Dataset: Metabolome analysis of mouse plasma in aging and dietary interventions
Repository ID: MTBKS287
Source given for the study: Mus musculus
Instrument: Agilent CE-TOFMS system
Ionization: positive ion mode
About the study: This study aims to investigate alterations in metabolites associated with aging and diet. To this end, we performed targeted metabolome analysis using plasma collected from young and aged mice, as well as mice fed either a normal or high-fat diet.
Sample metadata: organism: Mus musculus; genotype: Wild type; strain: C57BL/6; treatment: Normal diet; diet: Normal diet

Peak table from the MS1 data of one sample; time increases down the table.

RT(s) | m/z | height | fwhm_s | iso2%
2170 | 116.996 | 4.2e3 | 5 | -
2170 | 487.357 | 2.8e3 | 19 | -
2170 | 67.351 | 2.3e3 | 6 | -
2171 | 65.949 | 9.1e3 | 5 | -
2172 | 179.043 | 3.0e3 | 6 | -
2174 | 355.287 | 6.4e3 | 22 | -
2174 | 97.211 | 2.5e3 | 11 | -
2175 | 66.973 | 2.9e3 | 5 | -
2175 | 487.366 | 3.1e3 | 5 | -
2176 | 67.522 | 2.3e3 | 7 | -
2177 | 67.417 | 2.4e3 | 6 | -
2177 | 68.019 | 3.4e3 | 7 | -
2178 | 66.296 | 7.0e3 | 6 | -
2178 | 66.785 | 3.9e3 | 5 | -
2178 | 66.756 | 3.7e3 | 8 | -
2178 | 67.238 | 2.7e3 | 5 | -
2178 | 421.354 | 2.3e3 | 522 | -
2179 | 182.038 | 2.2e3 | 17 | -
2181 | 195.031 | 6.2e3 | 7 | -
2181 | 101.013 | 2.4e3 | 21 | -
2181 | 153.007 | 7.2e3 | 5 | -
2181 | 165.063 | 7.0e3 | 37 | -
2181 | 153.035 | 6.7e3 | 40 | -
2181 | 134.997 | 5.6e3 | 22 | -
2181 | 66.465 | 5.4e3 | 11 | -
2181 | 219.054 | 4.1e3 | 28 | -
2181 | 135.028 | 3.7e3 | 35 | -
2181 | 84.962 | 3.3e3 | 9 | -
2181 | 203.072 | 2.5e3 | 17 | -
2182 | 125.079 | 2.4e3 | 13 | -
2184 | 355.281 | 6.0e3 | 129 | -
2185 | 161.046 | 4.6e3 | 9 | -
2185 | 175.136 | 4.1e3 | 7 | -
2185 | 66.841 | 3.5e3 | 7 | -
2185 | 87.081 | 2.9e3 | 17 | -
2185 | 68.022 | 4.2e3 | 21 | -
2186 | 66.502 | 5.0e3 | 5 | -
2187 | 179.030 | 2.8e3 | 8 | -
2187 | 67.389 | 2.5e3 | 4 | -
2187 | 182.032 | 2.3e3 | 14 | -
2188 | 66.530 | 5.1e3 | 11 | -
2188 | 385.290 | 2.2e3 | 24 | -
2189 | 65.986 | 8.9e3 | 5 | -
2191 | 66.028 | 8.3e3 | 8 | -
2191 | 68.020 | 4.0e3 | 4 | -
2191 | 64.018 | 2.5e3 | 17 | -
2193 | 65.869 | 1.0e4 | 5 | -
2193 | 149.007 | 1.1e4 | 11 | -
2193 | 83.149 | 2.5e3 | 37 | -
2194 | 487.365 | 2.9e3 | 9 | -
2195 | 64.928 | 2.2e3 | 5 | -
2196 | 107.072 | 3.9e3 | 89 | -
2197 | 207.033 | 5.5e3 | 18 | -
2197 | 156.037 | 2.7e3 | 22 | -
2197 | 87.083 | 2.3e3 | 18 | -
2198 | 311.254 | 4.3e3 | 7 | -
2198 | 68.023 | 3.7e3 | 4 | -
2199 | 311.260 | 4.5e3 | 5 | -
2199 | 68.072 | 2.4e3 | 3 | -
2199 | 66.691 | 3.9e3 | 5 | -
2199 | 311.062 | 2.4e3 | 7 | -
2200 | 63.045 | 5.9e3 | 17 | -
2200 | 249.088 | 4.2e3 | 20 | -
2200 | 297.245 | 2.8e3 | 120 | -
2200 | 67.266 | 2.6e3 | 3 | -
2201 | 293.077 | 1.2e4 | 11 | -
2201 | 109.051 | 4.0e3 | 15 | -
2201 | 177.058 | 2.9e3 | 12 | -
2201 | 487.357 | 2.8e3 | 13 | -
2201 | 114.025 | 7.0e3 | 19 | -
2202 | 187.037 | 5.6e3 | 22 | -
2202 | 66.606 | 4.4e3 | 5 | -
2202 | 131.032 | 3.8e3 | 17 | -
2202 | 128.996 | 3.0e3 | 17 | -
2203 | 66.333 | 6.3e3 | 7 | -
2203 | 225.040 | 5.9e3 | 18 | -
2203 | 77.062 | 3.3e3 | 26 | -
2203 | 123.066 | 2.8e3 | 21 | -
2203 | 199.072 | 2.5e3 | 37 | -
2203 | 84.077 | 2.5e3 | 285 | -
2203 | 181.062 | 9.0e3 | 7 | -
2203 | 97.202 | 2.3e3 | 5 | -
2203 | 185.040 | 2.3e3 | 25 | -
2204 | 203.054 | 8.1e3 | 15 | -
2204 | 108.066 | 5.9e3 | 17 | -
2204 | 296.074 | 2.3e3 | 14 | -
2205 | 205.031 | 1.2e4 | 17 | -
2205 | 235.068 | 6.7e3 | 17 | -
2205 | 251.040 | 5.3e3 | 10 | -
2205 | 223.041 | 5.1e3 | 18 | -
2205 | 294.075 | 2.9e3 | 12 | -
2205 | 201.053 | 2.3e3 | 8 | -
2205 | 66.204 | 9.8e3 | 6 | -
2205 | 265.026 | 5.5e3 | 18 | -
2205 | 237.052 | 4.9e3 | 18 | -
2205 | 192.052 | 4.2e3 | 15 | -
2205 | 249.051 | 3.9e3 | 18 | -
2205 | 267.234 | 2.5e3 | 105 | -
2209 | 403.243 | 5.1e3 | 5 | -
2209 | 183.215 | 2.6e3 | 20 | -
2210 | 211.041 | 2.7e3 | 7 | -
2211 | 191.039 | 9.0e3 | 17 | -
2211 | 66.832 | 3.4e3 | 5 | -
2211 | 207.026 | 6.2e3 | 10 | -
2211 | 174.993 | 5.3e3 | 26 | -
2211 | 66.484 | 5.2e3 | 6 | -
2211 | 177.022 | 2.7e3 | 21 | -
2211 | 64.979 | 2.7e3 | 11 | -
2212 | 66.399 | 6.0e3 | 7 | -
2212 | 135.001 | 4.3e3 | 5 | -
2212 | 67.398 | 2.3e3 | 3 | -
2215 | 66.159 | 1.3e4 | 7 | -
2215 | 75.052 | 3.7e3 | 8 | -
2215 | 129.029 | 9.6e3 | 4 | -
2215 | 66.681 | 4.2e3 | 5 | -
2216 | 66.964 | 3.1e3 | 5 | -
2217 | 311.260 | 4.2e3 | 5 | -
2218 | 66.028 | 8.4e3 | 7 | -
2218 | 68.997 | 5.3e3 | 13 | -
2218 | 66.936 | 3.3e3 | 5 | -
2219 | 64.017 | 2.5e3 | 21 | -
2219 | 67.474 | 2.3e3 | 6 | -
2220 | 195.034 | 2.4e3 | 12 | -
2220 | 385.290 | 2.4e3 | 7 | -
2221 | 161.054 | 4.2e3 | 8 | -
2222 | 68.022 | 3.9e3 | 10 | -
2222 | 75.046 | 3.8e3 | 9 | -
2222 | 183.211 | 2.4e3 | 18 | -
2223 | 66.987 | 3.0e3 | 6 | -
2224 | 66.253 | 7.7e3 | 6 | -
2224 | 66.832 | 3.5e3 | 5 | -
2224 | 195.029 | 2.8e3 | 8 | -
2225 | 66.465 | 5.3e3 | 10 | -
2225 | 137.032 | 2.6e3 | 15 | -
2226 | 129.029 | 1.0e4 | 8 | -
2227 | 69.000 | 4.5e3 | 3 | -
2228 | 65.803 | 1.2e4 | 4 | -
2228 | 65.991 | 9.0e3 | 7 | -
2228 | 161.058 | 4.2e3 | 4 | -
2229 | 66.926 | 3.2e3 | 9 | -
2229 | 66.945 | 3.1e3 | 8 | -
2229 | 137.037 | 2.3e3 | 16 | -
2231 | 75.047 | 3.7e3 | 109 | -
2231 | 67.295 | 2.7e3 | 5 | -
2231 | 87.080 | 2.7e3 | 29 | -
2231 | 67.171 | 3.4e3 | 7 | -
2231 | 182.038 | 2.3e3 | 29 | -
2233 | 66.024 | 8.4e3 | 5 | -
2233 | 203.078 | 2.5e3 | 27 | -
2233 | 101.009 | 2.5e3 | 15 | -
2233 | 66.648 | 4.2e3 | 10 | -
2233 | 449.289 | 2.8e3 | 20 | -
2233 | 125.039 | 2.5e3 | 6 | -
2233 | 165.008 | 2.4e3 | 12 | -
2233 | 385.298 | 2.3e3 | 41 | -
2234 | 66.789 | 3.8e3 | 8 | -
2234 | 66.757 | 3.7e3 | 5 | -
2235 | 66.601 | 4.4e3 | 6 | -
2237 | 66.160 | 1.2e4 | 13 | -
2237 | 487.358 | 3.2e3 | 29 | -
2237 | 67.370 | 2.4e3 | 4 | -
2239 | 161.058 | 3.8e3 | 5 | -
2239 | 101.013 | 2.4e3 | 13 | -
2239 | 66.418 | 5.7e3 | 8 | -
2239 | 413.323 | 3.4e3 | 35 | -
2239 | 251.074 | 2.4e3 | 11 | -
2240 | 66.526 | 4.9e3 | 8 | -
2240 | 66.568 | 4.9e3 | 5 | -
2241 | 165.015 | 2.3e3 | 9 | -
2243 | 135.028 | 3.5e3 | 61 | -
2243 | 165.008 | 2.6e3 | 11 | -
2243 | 93.024 | 6.4e3 | 107 | -
2243 | 116.996 | 5.7e3 | 23 | -
2243 | 219.054 | 4.3e3 | 42 | -
2243 | 68.018 | 4.1e3 | 17 | -
2244 | 311.260 | 4.3e3 | 8 | -
2245 | 311.254 | 4.7e3 | 27 | -
2245 | 182.033 | 2.8e3 | 23 | -
2245 | 66.371 | 5.9e3 | 5 | -
2246 | 443.334 | 4.7e3 | 121 | -
2246 | 487.358 | 3.2e3 | 91 | -
2246 | 66.945 | 3.2e3 | 6 | -
2246 | 83.149 | 2.5e3 | 6 | -
2247 | 101.009 | 2.6e3 | 13 | -
2248 | 162.996 | 3.9e3 | 9 | -
2248 | 125.035 | 2.4e3 | 7 | -
2248 | 385.298 | 2.4e3 | 9 | -
2249 | 64.018 | 2.8e3 | 31 | -
2249 | 251.074 | 2.5e3 | 16 | -
2253 | 68.021 | 3.8e3 | 4 | -
2253 | 67.247 | 2.7e3 | 9 | -
2254 | 66.160 | 1.3e4 | 11 | -
2254 | 66.343 | 6.4e3 | 5 | -
2255 | 66.507 | 5.0e3 | 6 | -
2255 | 66.568 | 4.7e3 | 5 | -
2255 | 55.037 | 1.0e4 | 15 | -
2255 | 67.219 | 2.8e3 | 4 | -
2256 | 457.288 | 4.0e3 | 22 | -
2256 | 66.728 | 3.9e3 | 5 | -
2257 | 69.000 | 4.9e3 | 4 | -
2257 | 66.907 | 3.3e3 | 7 | -
2257 | 116.996 | 4.8e3 | 13 | -
2257 | 107.072 | 3.4e3 | 7 | -
2257 | 101.012 | 2.5e3 | 4 | -
2258 | 66.756 | 4.0e3 | 7 | -
2259 | 66.549 | 4.7e3 | 5 | -
2259 | 97.202 | 2.4e3 | 12 | -
2259 | 129.033 | 1.1e4 | 49 | -
2259 | 68.024 | 4.0e3 | 7 | -
2259 | 83.149 | 2.5e3 | 6 | -
2259 | 51.106 | 2.3e3 | 52 | -
2261 | 65.836 | 1.2e4 | 4 | -
2261 | 161.058 | 4.5e3 | 17 | -
2261 | 182.032 | 2.7e3 | 16 | -
2261 | 457.343 | 3.7e3 | 33 | -
2262 | 66.296 | 6.9e3 | 7 | -
2262 | 413.330 | 3.1e3 | 7 | -
2263 | 68.997 | 5.9e3 | 7 | -
2263 | 385.297 | 2.3e3 | 15 | -
2264 | 68.020 | 4.3e3 | 9 | -
2265 | 66.230 | 8.0e3 | 5 | -
2266 | 67.417 | 2.3e3 | 5 | -
2267 | 67.021 | 3.2e3 | 7 | -
2268 | 413.323 | 3.5e3 | 22 | -
2268 | 137.032 | 2.7e3 | 269 | -
2269 | 162.995 | 4.8e3 | 16 | -
2269 | 135.024 | 3.9e3 | 5 | -
2269 | 182.033 | 2.9e3 | 7 | -
2269 | 101.009 | 2.6e3 | 27 | -
2269 | 195.027 | 2.6e3 | 35 | -
2271 | 66.160 | 1.3e4 | 8 | -
2271 | 487.366 | 2.8e3 | 6 | -
2272 | 66.936 | 3.3e3 | 10 | -
2273 | 67.455 | 2.3e3 | 7 | -
2274 | 311.254 | 4.9e3 | 11 | -
2274 | 182.038 | 2.7e3 | 23 | -
2275 | 67.332 | 2.5e3 | 5 | -
2276 | 66.700 | 4.0e3 | 4 | -
2277 | 116.986 | 4.2e3 | 5 | -
2277 | 55.037 | 9.8e3 | 6 | -
2277 | 66.230 | 8.4e3 | 9 | -
2278 | 66.182 | 1.2e4 | 7 | -
2278 | 65.836 | 1.1e4 | 7 | -
2278 | 66.860 | 3.5e3 | 4 | -
2278 | 165.008 | 2.5e3 | 27 | -
2279 | 68.014 | 3.9e3 | 5 | -
2279 | 183.210 | 2.3e3 | 22 | -
2279 | 129.029 | 1.0e4 | 11 | -
2279 | 157.016 | 2.5e3 | 19 | -
2281 | 161.054 | 4.5e3 | 5 | -
2281 | 67.025 | 3.3e3 | 13 | -
2282 | 107.069 | 3.3e3 | 7 | -
2283 | 66.738 | 4.1e3 | 9 | -
2283 | 67.389 | 2.3e3 | 7 | -
2284 | 66.719 | 3.9e3 | 5 | -
2285 | 66.587 | 4.6e3 | 5 | -
2285 | 64.886 | 2.4e3 | 3 | -
2285 | 197.229 | 2.4e3 | 79 | -
2285 | 66.563 | 4.8e3 | 5 | -
2285 | 67.285 | 2.7e3 | 7 | -
2287 | 182.033 | 2.8e3 | 17 | -
2287 | 457.352 | 2.8e3 | 9 | -
2287 | 487.366 | 2.8e3 | 7 | -
2289 | 55.037 | 1.0e4 | 7 | -
2289 | 68.021 | 4.0e3 | 10 | -
2290 | 66.305 | 6.9e3 | 4 | -
2290 | 116.996 | 5.7e3 | 6 | -
2290 | 64.020 | 3.1e3 | 28 | -
2291 | 67.021 | 3.1e3 | 8 | -
2291 | 67.332 | 2.4e3 | 7 | -
2291 | 64.937 | 2.3e3 | 6 | -
2292 | 67.455 | 2.3e3 | 12 | -
2293 | 129.029 | 1.0e4 | 7 | -
2293 | 65.930 | 9.4e3 | 5 | -
2293 | 93.019 | 6.2e3 | 7 | -
2294 | 66.390 | 5.8e3 | 8 | -
2294 | 66.422 | 5.6e3 | 5 | -
2295 | 66.455 | 5.5e3 | 4 | -
2295 | 107.069 | 3.6e3 | 7 | -
2296 | 97.171 | 7.1e3 | 117 | -
2296 | 66.983 | 3.2e3 | 7 | -
2297 | 65.902 | 9.4e3 | 6 | -
2297 | 311.254 | 4.9e3 | 16 | -
2297 | 385.297 | 2.4e3 | 21 | -
2297 | 297.238 | 2.6e3 | 9 | -
2297 | 125.043 | 2.3e3 | 7 | -
2299 | 75.081 | 6.4e3 | 226 | -
2300 | 267.228 | 2.6e3 | 12 | -
2300 | 101.009 | 2.2e3 | 13 | -
2301 | 182.032 | 2.9e3 | 3 | -
2301 | 87.081 | 2.7e3 | 99 | -
2301 | 125.039 | 2.5e3 | 13 | -
2302 | 457.352 | 2.9e3 | 17 | -
2302 | 64.020 | 2.6e3 | 17 | -
2302 | 67.446 | 2.3e3 | 4 | -
2303 | 68.998 | 5.8e3 | 79 | -
2304 | 161.059 | 4.3e3 | 31 | -
2304 | 251.079 | 2.3e3 | 6 | -
2305 | 65.818 | 1.2e4 | 8 | -
2305 | 51.106 | 2.3e3 | 34 | -
2305 | 66.249 | 7.7e3 | 5 | -
2305 | 413.323 | 3.7e3 | 91 | -
2305 | 426.219 | 2.3e3 | 49 | -
2307 | 66.024 | 8.7e3 | 7 | -
2307 | 135.028 | 4.1e3 | 75 | -
2307 | 165.008 | 3.0e3 | 35 | -
2307 | 195.027 | 2.7e3 | 133 | -
2309 | 182.033 | 2.7e3 | 3 | -
2310 | 355.287 | 5.1e3 | 3 | -
2310 | 67.030 | 3.0e3 | 5 | -
2311 | 162.995 | 4.4e3 | 81 | -
2312 | 129.033 | 1.0e4 | 63 | -
2312 | 161.054 | 3.9e3 | 7 | -
2313 | 355.280 | 5.7e3 | 21 | -
2313 | 182.037 | 2.9e3 | 13 | -
2315 | 64.985 | 2.7e3 | 7 | -
2315 | 125.043 | 2.3e3 | 5 | -
2315 | 66.024 | 8.6e3 | 3 | -
2316 | 66.813 | 3.6e3 | 5 | -
2317 | 65.996 | 8.7e3 | 4 | -
2317 | 66.356 | 6.3e3 | 8 | -
2317 | 385.290 | 2.5e3 | 12 | -
2318 | 152.047 | 3.6e3 | 269 | -
2318 | 203.078 | 2.8e3 | 81 | -
2319 | 203.083 | 2.3e3 | 6 | -
2320 | 66.028 | 8.6e3 | 6 | -
2321 | 183.211 | 2.4e3 | 44 | -
2321 | 64.839 | 2.2e3 | 9 | -
2321 | 66.361 | 6.2e3 | 5 | -
2323 | 64.019 | 3.0e3 | 39 | -
2325 | 116.996 | 5.5e3 | 29 | -
2325 | 68.018 | 3.7e3 | 3 | -
2325 | 130.051 | 2.6e3 | 7 | -
2325 | 297.245 | 2.5e3 | 45 | -
2325 | 93.019 | 6.8e3 | 60 | -
2326 | 385.297 | 2.6e3 | 11 | -
2327 | 83.149 | 2.4e3 | 7 | -
2328 | 421.353 | 2.4e3 | 132 | -
2329 | 251.073 | 2.6e3 | 58 | -
2330 | 107.069 | 3.6e3 | 7 | -
2331 | 66.371 | 6.2e3 | 5 | -
2331 | 66.728 | 3.9e3 | 3 | -
2333 | 129.033 | 1.0e4 | 63 | -
2333 | 182.032 | 3.0e3 | 20 | -
2333 | 67.427 | 2.4e3 | 7 | -
2334 | 68.023 | 3.9e3 | 8 | -
2335 | 66.549 | 5.0e3 | 7 | -
2336 | 311.260 | 4.1e3 | 17 | -
2336 | 67.219 | 2.7e3 | 6 | -
2336 | 267.234 | 2.4e3 | 36 | -
2337 | 97.171 | 7.2e3 | 75 | -
2337 | 116.996 | 4.8e3 | 15 | -
2337 | 297.238 | 2.7e3 | 7 | -
2337 | 65.991 | 8.8e3 | 9 | -
2337 | 165.008 | 2.7e3 | 18 | -
2339 | 355.280 | 6.0e3 | 7 | -
2340 | 487.365 | 3.1e3 | 23 | -
2341 | 66.024 | 8.8e3 | 6 | -
2341 | 101.010 | 2.7e3 | 33 | -
2341 | 66.206 | 9.2e3 | 6 | -
2341 | 66.502 | 5.1e3 | 5 | -
2341 | 67.456 | 2.3e3 | 9 | -
2342 | 68.018 | 3.7e3 | 15 | -
2343 | 66.992 | 3.1e3 | 11 | -
2343 | 487.357 | 2.8e3 | 5 | -
2343 | 67.493 | 2.3e3 | 7 | -
2343 | 55.037 | 1.1e4 | 7 | -
2343 | 65.921 | 9.7e3 | 6 | -
2343 | 66.733 | 4.0e3 | 7 | -
2343 | 67.162 | 3.3e3 | 3 | -
2343 | 182.038 | 2.5e3 | 5 | -
2345 | 311.254 | 4.3e3 | 16 | -
2347 | 251.066 | 2.5e3 | 12 | -
2347 | 315.057 | 2.3e3 | 18 | -
2348 | 67.427 | 2.3e3 | 6 | -
2349 | 68.997 | 5.4e3 | 4 | -
2349 | 313.016 | 4.1e3 | 19 | -
2349 | 331.030 | 3.6e3 | 16 | -
2349 | 107.072 | 3.5e3 | 75 | -
2349 | 251.018 | 3.4e3 | 19 | -
2351 | 233.006 | 5.3e3 | 18 | -
2351 | 66.813 | 3.6e3 | 4 | -
2351 | 297.238 | 2.5e3 | 10 | -
2351 | 87.081 | 2.7e3 | 19 | -
2352 | 55.037 | 1.0e4 | 3 | -
2353 | 67.294 | 2.7e3 | 4 | -
2353 | 83.149 | 2.6e3 | 23 | -
2354 | 116.986 | 4.2e3 | 5 | -
2355 | 182.038 | 2.5e3 | 7 | -
2356 | 487.358 | 2.7e3 | 7 | -
2357 | 203.078 | 2.6e3 | 47 | -
2359 | 66.658 | 4.3e3 | 5 | -
2359 | 66.794 | 3.7e3 | 3 | -
2359 | 162.996 | 3.4e3 | 5 | -
2359 | 165.008 | 3.1e3 | 12 | -
2360 | 68.998 | 5.5e3 | 37 | -
2360 | 66.521 | 5.0e3 | 7 | -
2360 | 68.017 | 4.0e3 | 7 | -
2361 | 251.073 | 2.5e3 | 8 | -
2361 | 66.160 | 1.3e4 | 7 | -
